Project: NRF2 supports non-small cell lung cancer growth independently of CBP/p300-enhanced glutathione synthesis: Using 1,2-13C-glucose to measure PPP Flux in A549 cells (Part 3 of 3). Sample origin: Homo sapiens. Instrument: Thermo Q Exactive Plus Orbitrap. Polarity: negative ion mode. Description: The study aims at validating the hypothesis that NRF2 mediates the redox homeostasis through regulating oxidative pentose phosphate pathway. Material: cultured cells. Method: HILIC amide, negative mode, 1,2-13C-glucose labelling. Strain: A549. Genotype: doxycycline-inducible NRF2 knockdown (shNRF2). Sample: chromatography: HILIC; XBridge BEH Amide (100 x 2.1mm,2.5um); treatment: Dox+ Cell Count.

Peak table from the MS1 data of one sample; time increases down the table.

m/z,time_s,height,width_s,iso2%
61.017,166,1.5e6,3,-
128.034,166,7.1e5,11,-
72.942,167,7.3e5,13,-
90.018,167,8.1e5,23,-
136.891,168,3.6e6,2,-
135.894,168,1.4e6,2,-
123.901,168,9.7e5,3,-
176.038,168,4.6e5,5,-
222.990,168,3.0e5,16,-
125.899,168,3.9e5,2,-
139.983,168,6.6e5,1,-
258.921,168,2.0e6,20,-
197.957,168,1.5e6,17,-
201.053,168,4.0e5,5,-
257.925,169,5.6e5,17,-
251.945,169,5.0e5,16,-
278.975,169,3.7e5,16,-
261.055,169,5.1e5,5,-
200.950,169,4.0e5,19,-
125.899,169,3.6e5,2,-
259.921,169,3.6e5,16,-
128.034,170,1.2e6,3,-
139.983,170,1.1e6,9,-
136.891,171,4.0e6,6,-
135.894,171,1.5e6,3,-
254.939,171,8.0e5,16,-
199.953,171,7.1e5,17,-
230.139,171,4.4e5,7,-
300.968,171,3.5e5,17,-
329.208,171,3.4e5,6,-
65.013,171,1.0e6,16,-
158.938,171,9.6e5,23,-
173.045,171,7.3e5,9,-
132.899,171,6.8e5,7,-
248.984,172,4.6e5,11,-
96.968,172,4.8e6,1,-
78.958,172,1.9e6,1,-
123.901,172,8.6e5,2,-
174.946,172,8.4e5,1,-
306.077,172,5.4e5,2,-
158.081,172,4.4e5,6,-
60.016,173,3.3e6,1,-
130.956,173,3.4e5,17,-
125.899,174,3.1e5,2,-
132.899,175,7.0e5,6,-
61.987,175,1.5e6,16,-
135.894,176,1.3e6,3,-
135.894,176,1.5e6,2,-
294.032,176,4.4e5,6,-
166.017,177,1.5e6,13,-
399.261,177,4.2e5,4,-
258.055,177,3.4e6,6,5
224.067,178,9.4e5,7,9
260.062,178,3.2e5,6,-
330.149,179,4.2e5,17,-
99.925,179,8.7e5,13,-
198.088,179,7.4e5,3,-
135.894,179,1.4e6,1,-
136.891,181,3.9e6,6,-
166.017,181,1.6e6,8,-
135.894,181,1.4e6,2,-
99.925,182,1.0e6,5,-
177.022,182,3.2e5,10,-
132.945,183,7.0e5,1,-
78.958,184,3.3e6,1,-
174.946,184,9.5e5,1,-
132.945,184,4.4e5,1,-
261.055,184,9.4e5,4,6
130.041,184,4.7e5,5,-
129.038,184,3.9e5,6,-
135.894,185,1.4e6,1,-
70.945,185,1.2e6,19,-
89.023,185,6.9e5,17,-
130.041,185,4.3e5,1,-
187.060,186,1.2e6,4,-
78.958,186,3.4e6,1,-
174.946,186,1.2e6,1,-
134.896,186,3.3e5,2,-
230.139,186,3.3e5,5,-
183.015,186,3.3e5,4,-
61.987,187,1.4e6,7,-
274.132,187,3.9e5,6,-
181.050,187,7.3e5,5,-
130.041,187,5.1e5,2,-
99.925,188,1.1e6,4,-
103.039,188,5.3e5,5,-
174.045,188,1.5e6,2,66
136.891,188,4.1e6,5,-
273.128,188,3.2e6,5,-
135.894,188,1.6e6,7,-
134.073,188,8.9e5,3,39
280.132,188,7.9e5,3,36
316.109,188,7.4e5,3,72
101.060,188,5.9e5,4,-
526.350,189,2.4e6,3,6
178.063,189,7.4e5,3,30
387.250,189,4.5e5,3,-
99.925,190,1.1e6,6,-
60.016,190,1.4e6,1,-
258.055,191,3.7e6,3,11
70.945,191,1.4e6,9,-
224.067,191,1.1e6,4,-
112.998,191,8.0e5,22,-
158.081,191,4.7e5,3,-
96.921,191,4.9e6,13,-
174.946,191,2.0e6,1,-
132.945,191,1.9e6,1,-
61.987,191,1.4e6,3,-
134.942,191,6.6e5,1,-
197.807,191,5.5e5,1,-
91.030,191,4.4e5,11,-
134.896,191,3.2e5,1,-
117.018,191,1.1e6,10,-
72.942,192,1.1e6,27,-
60.016,193,1.5e6,1,-
108.901,193,1.3e6,3,-
160.841,193,9.8e5,6,-
162.838,193,9.8e5,3,-
110.898,193,8.0e5,2,-
164.835,193,3.2e5,3,-
103.039,193,4.9e5,5,-
128.891,193,4.1e5,11,99
146.045,193,3.6e5,11,-
130.050,194,4.8e5,18,-
117.018,194,1.2e6,3,-
259.112,194,1.2e6,3,-
233.060,194,4.4e5,3,-
124.990,194,3.2e6,2,-
187.097,194,1.5e6,3,-
526.165,194,1.1e6,3,-
208.060,194,8.5e5,2,-
79.956,194,6.8e5,2,-
129.018,194,5.7e5,3,-
116.034,194,5.5e5,15,-
249.099,194,5.4e5,2,-
131.034,194,5.0e5,12,-
162.022,194,4.9e5,2,-
241.119,194,4.4e5,3,-
171.077,194,4.3e5,11,-
187.072,194,4.2e5,2,-
159.946,194,3.9e5,14,-
255.000,194,3.8e5,2,-
256.040,194,3.2e5,3,-
159.029,195,4.4e6,2,-
136.891,195,4.1e6,4,-
160.061,195,3.0e6,2,-
227.067,195,2.8e6,3,9
148.006,195,2.1e6,2,-
97.028,195,1.8e6,2,-
144.029,195,1.5e6,2,-
198.032,195,1.4e6,3,-
162.067,195,1.4e6,3,-
203.056,195,1.3e6,3,-
175.024,195,1.2e6,2,-
145.061,195,1.1e6,13,-
100.039,195,1.0e6,2,-
173.045,195,1.0e6,2,-
189.040,195,1.0e6,3,-
75.007,195,8.8e5,4,-
177.022,195,8.0e5,3,-
222.044,195,7.9e5,2,-
193.027,195,6.9e5,2,-
83.013,195,6.4e5,2,-
215.032,195,5.9e5,12,-
116.006,195,5.6e5,3,-
183.077,195,5.2e5,2,-
192.024,195,5.2e5,2,-
112.014,195,4.8e5,23,-
229.156,195,4.6e5,3,-
163.024,195,4.2e5,2,-
143.034,195,4.1e5,2,-
221.029,195,3.6e5,2,-
175.060,195,3.4e5,3,-
208.065,195,3.4e5,2,-
100.003,195,3.3e5,3,-
147.065,195,3.2e5,3,-
178.017,195,3.4e6,2,6
115.003,195,1.9e6,3,-
190.017,195,9.2e5,2,-
217.071,195,7.6e5,2,-
183.004,195,7.5e5,2,-
80.964,195,7.0e5,2,-
88.003,195,5.6e5,4,-
120.959,195,5.0e5,2,-
71.013,195,4.2e5,3,-
113.023,195,4.2e5,3,-
209.960,195,4.1e5,2,-
223.039,195,4.0e5,2,-
117.009,195,3.9e5,3,-
215.067,195,3.5e5,3,-
70.029,195,3.4e5,2,-
120.011,195,3.4e5,2,-
208.028,195,3.3e5,2,-
132.867,195,4.1e6,2,-
135.894,195,2.0e6,4,-
299.007,195,2.0e6,2,8
330.919,195,2.0e6,1,45
276.978,195,1.5e6,1,36
152.883,195,1.3e6,3,-
150.886,195,1.2e6,5,-
